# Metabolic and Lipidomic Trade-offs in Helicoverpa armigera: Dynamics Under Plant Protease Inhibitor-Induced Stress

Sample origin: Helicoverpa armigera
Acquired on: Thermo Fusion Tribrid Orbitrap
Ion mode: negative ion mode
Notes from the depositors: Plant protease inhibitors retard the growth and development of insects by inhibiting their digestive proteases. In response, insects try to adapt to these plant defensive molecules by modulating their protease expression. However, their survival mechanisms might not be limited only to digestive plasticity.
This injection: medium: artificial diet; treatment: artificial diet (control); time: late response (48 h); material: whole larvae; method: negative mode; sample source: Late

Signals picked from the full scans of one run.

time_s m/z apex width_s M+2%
568 993.4943 1.3e4 18 -
568 561.4525 1.1e4 29 -
569 785.5071 9.3e4 14 -
569 853.4942 6.0e4 14 -
569 921.4820 4.4e4 16 -
569 563.4320 4.2e4 25 -
569 989.4686 3.5e4 14 -
569 1057.4563 2.6e4 14 -
569 777.4174 1.9e4 14 -
569 1125.4436 1.8e4 14 -
569 812.5070 1.6e4 21 -
569 727.5161 1.4e4 31 -
569 1193.4312 1.4e4 13 -
569 911.4531 1.1e4 13 -
569 847.4179 9.7e3 27 -
571 589.4476 9.1e4 29 -
571 685.4817 7.1e4 13 24
571 735.5297 5.0e4 14 -
571 809.4881 4.3e4 13 -
571 707.5586 3.9e4 29 -
571 684.4611 3.6e4 13 -
571 712.5011 3.6e4 14 -
571 714.5158 3.0e4 16 -
571 806.4985 1.7e4 16 -
571 644.4595 1.7e4 29 -
571 458.8683 1.5e4 109 -
571 659.5007 1.4e4 18 -
571 775.4781 1.3e4 9 -
571 756.4830 1.2e4 25 -
571 707.4907 1.1e4 13 -
571 582.4825 1.0e4 50 -
571 803.5173 9.9e3 9 -
573 810.5283 1.5e4 22 -
573 843.4652 1.3e4 9 -
575 782.4980 9.1e4 24 25
575 552.4632 7.9e4 11 -
575 762.5658 6.1e4 15 -
575 557.4577 3.4e4 29 -
575 1135.7085 3.3e4 9 -
575 542.4347 3.2e4 11 -
575 455.1020 2.8e4 142 -
575 811.4748 2.6e4 18 -
575 973.4656 2.6e4 15 -
575 666.4416 1.5e4 11 -
575 947.4490 1.3e4 16 -
575 649.5171 1.1e4 20 -
575 1109.4406 1.1e4 11 -
575 796.5139 9.8e3 24 -
575 947.3970 9.6e3 11 -
576 772.5134 6.6e4 22 -
576 512.8782 4.5e4 104 -
576 905.4782 3.4e4 15 -
576 581.4791 2.9e4 47 -
576 537.4526 2.8e4 27 -
576 1133.6936 1.9e4 13 -
576 879.4622 1.5e4 13 -
576 522.4246 1.2e4 26 -
576 381.3373 1.2e4 29 -
576 655.4220 1.1e4 7 -
576 803.1970 1.1e4 9 -
576 685.4277 1.0e4 27 -
578 747.5297 4.9e4 16 -
578 837.4906 4.6e4 16 -
578 423.3093 3.7e4 18 -
578 740.5239 3.5e4 20 -
578 491.2967 1.5e4 18 -
578 345.1041 1.2e4 84 -
578 840.5011 1.2e4 18 -
578 781.5468 1.0e4 11 -
580 663.4825 3.5e4 58 -
580 551.3746 2.4e4 16 -
580 711.4434 2.1e4 29 -
580 609.3831 1.8e4 15 -
580 729.5045 1.8e4 17 -
580 731.4701 1.7e4 29 -
580 799.4572 1.4e4 18 -
580 559.2842 1.4e4 13 -
580 405.2030 1.2e4 88 -
580 797.4915 1.1e4 11 -
580 830.5541 1.0e4 11 -
580 754.5037 9.6e3 13 -
582 643.4561 4.2e4 29 -
582 755.5197 3.6e4 13 -
582 780.5188 3.5e4 18 -
582 828.4805 2.6e4 15 -
582 823.5075 2.4e4 13 -
582 896.4683 1.7e4 13 -
582 587.4322 1.5e4 17 -
582 891.4952 1.4e4 11 -
582 959.4815 9.5e3 7 -
584 807.5039 6.1e4 15 16
584 651.3551 2.7e4 11 -
584 564.4624 2.4e4 11 -
584 1002.4913 1.7e4 13 -
584 299.0987 1.7e4 107 -
584 519.4057 1.7e4 20 -
584 744.5243 1.1e4 13 -
586 866.5168 5.0e4 15 -
586 934.5042 3.4e4 13 -
586 547.4370 3.2e4 29 -
586 621.5102 2.5e4 54 -
586 566.4347 2.1e4 11 -
586 760.5135 2.0e4 29 -
586 984.5199 1.5e4 11 -
586 577.4671 1.5e4 7 -
586 1070.4785 1.5e4 11 -
586 567.4381 1.3e4 13 -
586 1138.4660 1.1e4 8 -
586 1052.5077 9.7e3 11 -
588 1076.4293 6.5e4 11 -
588 767.4573 5.3e4 11 -
588 1144.4167 4.8e4 7 -
588 998.4134 2.5e4 7 -
588 903.4319 2.5e4 11 -
588 916.5326 2.5e4 11 -
588 625.4241 2.5e4 13 32
588 1134.3878 2.3e4 7 -
588 673.5272 1.7e4 11 -
588 971.4195 1.7e4 15 -
588 845.5186 1.6e4 18 -
588 828.5770 1.6e4 110 -
588 411.2208 1.1e4 9 -
588 689.4410 1.1e4 9 -
588 816.5401 1.1e4 9 -
588 743.5344 1.1e4 22 -
588 495.4056 1.0e4 11 -
588 399.3480 9.6e3 69 -
589 526.4477 6.2e4 15 -
589 794.4514 4.5e4 9 -
589 862.4386 4.3e4 9 28
589 835.4445 3.7e4 11 -
589 930.4262 3.6e4 9 37
589 1066.4008 2.6e4 7 -
589 516.4189 2.1e4 7 -
589 311.2955 1.3e4 15 -
589 341.1457 1.1e4 117 -
589 661.4821 9.6e3 7 -
591 672.5141 1.5e4 11 -
591 523.3642 1.1e4 14 -
593 1037.4811 2.6e4 18 -
593 1105.4683 1.7e4 18 -
595 1096.4945 7.7e4 18 20
595 969.4937 4.7e4 20 16
595 950.4911 3.7e4 14 31
595 1018.4784 3.1e4 13 30
595 725.5580 3.1e4 29 -
595 643.4833 3.0e4 22 -
595 597.5109 1.8e4 16 -
597 568.4580 6.3e4 14 -
597 814.5168 5.5e4 18 32
597 991.4842 4.9e4 14 17
597 1164.4820 4.7e4 18 23
597 637.5167 4.4e4 16 -
597 716.5332 4.3e4 13 -
597 882.5036 3.9e4 16 31
597 1059.4718 3.3e4 14 -
597 709.5057 3.2e4 13 29
597 563.4686 2.7e4 40 -
597 1127.4590 2.0e4 16 -
597 1086.4658 1.9e4 14 39
597 641.4405 1.8e4 20 -
597 558.4294 1.5e4 14 -
597 1154.4528 1.4e4 14 -
597 732.5217 1.4e4 29 -
597 709.4284 1.4e4 20 -
597 1195.4465 1.3e4 16 -
597 624.5206 1.3e4 9 -
597 778.4969 1.2e4 13 -
597 909.5238 1.0e4 13 -
597 908.5076 9.5e3 7 -
598 719.4884 6.7e4 20 12
598 552.4629 5.3e4 7 -
598 653.5001 2.5e4 20 -
598 845.4806 2.0e4 14 -
598 913.4682 1.6e4 11 -
598 824.4993 1.4e4 14 -
598 787.4777 9.8e3 14 -
600 683.4662 2.9e4 27 -
600 845.4565 2.5e4 18 -
600 722.4975 2.0e4 14 -
600 981.4558 1.3e4 13 -
600 626.5369 1.3e4 18 -
602 777.4692 4.5e4 18 -
602 1189.7561 3.7e4 11 -
602 777.4935 2.6e4 14 -
602 741.4805 2.4e4 16 -
602 660.4616 2.4e4 16 -
602 566.4792 1.7e4 11 -
602 913.4439 1.4e4 13 -
604 698.4770 6.2e4 18 -
604 724.4925 5.6e4 18 -
604 749.5452 3.4e4 18 -
604 695.4662 2.3e4 22 -
604 689.4779 1.9e4 13 -
604 783.5630 1.3e4 11 -
604 661.4933 1.3e4 13 -
604 809.4682 1.2e4 13 -
604 669.4507 9.8e3 13 -
606 619.4566 7.4e4 32 -
606 820.5718 4.5e4 16 -
606 687.4440 3.2e4 20 -
606 679.5159 2.8e4 16 -
606 523.4370 2.1e4 78 -
606 951.5219 2.0e4 16 -
606 900.5614 1.5e4 14 -
606 1019.5089 1.4e4 14 -
606 617.3288 1.4e4 11 -
606 669.4863 1.3e4 11 -
606 792.4800 1.2e4 16 -
606 823.4189 1.2e4 14 -
606 642.4436 1.0e4 18 -
607 663.5325 9.5e4 25 -
607 881.4779 7.3e4 16 -
607 846.5873 4.5e4 28 -
607 949.4652 4.2e4 16 -
607 1191.7708 4.0e4 11 28
607 754.4646 3.4e4 16 -
607 1017.4527 3.0e4 14 -
607 803.4620 1.8e4 13 -
607 535.4371 1.4e4 27 -
607 1085.4403 1.4e4 14 -
607 821.5196 1.3e4 22 -
607 890.4385 1.2e4 13 -
607 939.4366 1.1e4 13 -
607 871.4488 1.1e4 14 -
607 884.4852 9.6e3 9 -
609 927.5212 9.2e4 14 12
609 758.4987 8.4e4 22 -
609 897.5201 7.8e4 14 13
609 821.5426 7.5e4 13 16
609 781.4469 6.1e4 16 -
609 880.5327 5.5e4 14 -
609 633.4986 4.9e4 13 -
609 965.5076 4.0e4 14 -
609 528.4636 3.4e4 14 -
609 597.3834 2.6e4 16 -
609 1033.4949 2.5e4 16 -
609 751.5159 2.2e4 13 -
609 635.4423 2.2e4 20 -
609 822.4521 1.9e4 14 -
609 816.4994 1.9e4 16 -
609 1101.4825 1.9e4 14 -
609 1131.4843 1.7e4 20 -
609 577.4625 1.5e4 11 -
609 830.5923 1.3e4 135 -
609 1169.4703 1.2e4 11 -
609 811.5138 1.2e4 7 -
609 955.4789 1.1e4 9 -
609 887.4921 1.1e4 13 -
609 1153.4273 9.6e3 11 -
611 689.5482 9.1e4 14 13
611 995.5094 3.8e4 13 -
611 948.5200 2.9e4 13 -
611 849.4343 2.8e4 18 -
611 341.1088 2.6e4 128 -
611 742.5036 2.5e4 13 -
611 1063.4967 2.3e4 22 -
611 1016.5078 1.7e4 13 -
611 917.4220 1.6e4 14 -
611 819.5044 1.5e4 18 -
611 889.5300 1.4e4 11 -
611 771.4188 1.2e4 11 -
613 756.5190 5.6e4 19 -
613 699.5426 4.9e4 13 -
613 826.5290 3.7e4 13 17
613 854.5178 2.5e4 14 -
613 839.5057 2.4e4 11 -
613 598.5043 1.7e4 11 -
613 689.5127 1.6e4 18 -
613 568.4492 1.4e4 11 -
613 985.4095 1.4e4 11 -
613 437.3249 1.4e4 16 -
613 894.5154 1.2e4 11 -
613 922.5048 9.5e3 14 -
615 525.4529 3.7e4 13 -
615 852.5011 2.8e4 11 -
615 768.5190 2.5e4 19 -
615 755.4314 1.7e4 18 -
615 561.4524 1.5e4 26 -
615 703.4303 1.4e4 14 -
615 840.5397 1.3e4 26 -
615 688.4469 1.2e4 18 -
615 824.5084 1.0e4 13 -
616 910.5044 9.1e4 13 17
616 782.5344 7.2e4 15 -
616 978.4918 6.6e4 7 -
616 554.4791 6.4e4 11 -
616 645.4528 5.6e4 13 -
616 808.5143 3.5e4 5 -
616 1046.4792 2.7e4 9 -
616 580.5038 2.4e4 13 -
616 635.4237 2.3e4 11 -
616 764.4998 1.9e4 7 -
616 1052.4300 1.6e4 13 -
616 832.4874 1.5e4 11 -
616 900.4752 1.3e4 7 -
616 829.5797 1.2e4 29 -
616 597.4748 1.2e4 13 -
618 847.5349 9.3e4 13 -
618 984.4422 2.6e4 13 -
618 789.5391 2.4e4 9 -
618 577.4573 1.6e4 20 -
618 915.5225 1.1e4 10 -
620 570.4748 9.7e4 10 -
620 725.4864 8.1e4 11 -
620 936.5208 7.7e4 11 15
620 1010.4590 7.6e4 10 -
620 542.4350 5.3e4 10 28
620 582.4743 4.9e4 11 -
620 916.4554 4.6e4 15 -
620 540.4637 4.5e4 10 -
620 830.4966 3.9e4 10 -
620 793.4733 3.7e4 8 -
620 1078.4464 3.4e4 11 -
620 560.4459 3.1e4 6 -
620 623.4909 2.7e4 13 -
620 858.5047 1.8e4 8 -
620 569.4539 1.7e4 11 -
620 877.2160 1.6e4 10 -
620 787.5616 1.6e4 20 -
620 530.4348 1.0e4 10 -
620 887.7000 1.0e4 26 -
624 613.4614 7.6e4 11 26
624 742.5446 4.7e4 24 -
624 809.5200 4.6e4 15 -
624 864.4559 4.2e4 11 -
624 790.5163 2.9e4 20 34
624 395.3533 2.8e4 17 -
624 640.4802 2.4e4 8 -
624 770.4524 1.9e4 15 -
624 473.4217 1.9e4 13 -
624 587.4452 1.7e4 24 -
624 838.4387 1.4e4 11 -
624 936.4553 9.7e3 8 -
624 796.4682 8.3e4 10 23
624 739.4714 6.5e4 13 -
624 687.5101 3.9e4 13 -
624 611.4453 2.6e4 4 -
624 822.4713 2.6e4 8 -
624 801.5066 2.2e4 10 -
624 732.5879 1.9e4 11 -
624 744.5086 1.6e4 10 -
624 566.4791 1.4e4 10 -
624 808.5485 1.1e4 11 -
626 918.5501 1.2e4 13 -
628 738.5498 7.2e4 18 -
628 580.4929 3.9e4 26 -
628 681.5327 2.0e4 24 -
628 790.5979 1.7e4 10 -
628 904.5265 1.7e4 9 -
630 738.4291 1.1e4 15 -
631 826.4996 6.6e4 14 12
631 803.5561 5.5e4 24 -
631 565.4850 3.0e4 33 -
631 771.5677 3.0e4 27 54
631 206.6438 2.4e4 21 -
631 206.8901 2.4e4 19 -
631 831.5471 1.9e4 28 -
631 833.6712 1.5e4 11 -
631 768.4827 1.4e4 21 -
631 206.8932 1.2e4 16 -
631 759.5186 1.2e4 19 -
633 595.4591 9.5e4 22 6
633 828.5412 9.3e4 11 -
633 206.6408 5.5e4 19 -
633 910.5226 2.5e4 23 -
633 956.5185 2.0e4 21 -
633 825.5667 1.1e4 21 -
635 762.5304 2.9e4 32 -
635 206.7668 2.8e4 14 -
635 760.5617 2.7e4 11 -
635 735.5249 2.2e4 25 -
637 721.5036 4.5e4 16 -
637 772.5574 2.1e4 14 -
637 617.4787 1.6e4 25 -
637 663.4848 1.3e4 14 -
638 843.5494 5.1e4 21 23
638 1173.7632 4.0e4 14 -
638 671.4672 3.2e4 21 -
638 903.5243 2.2e4 25 -
638 647.5148 2.0e4 16 -
638 542.4802 2.0e4 14 -
638 624.4949 1.8e4 12 -
638 779.4871 1.7e4 18 -
638 876.5658 1.5e4 34 -
638 742.5492 1.4e4 12 -
638 644.4601 1.2e4 24 -
638 503.4117 1.2e4 14 -
640 881.5269 2.9e4 19 -
640 697.4833 1.7e4 21 -
640 737.6103 1.6e4 14 -
640 568.4957 1.1e4 12 -
640 978.5121 1.1e4 21 -
642 884.5201 7.5e4 28 32
642 1175.7770 6.9e4 12 -
642 815.5087 4.4e4 19 -
642 902.5780 2.5e4 18 -
642 572.4904 2.1e4 14 -
642 677.5256 2.0e4 16 -
642 662.4780 2.0e4 11 -
